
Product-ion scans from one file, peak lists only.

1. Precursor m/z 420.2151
420.2151:100
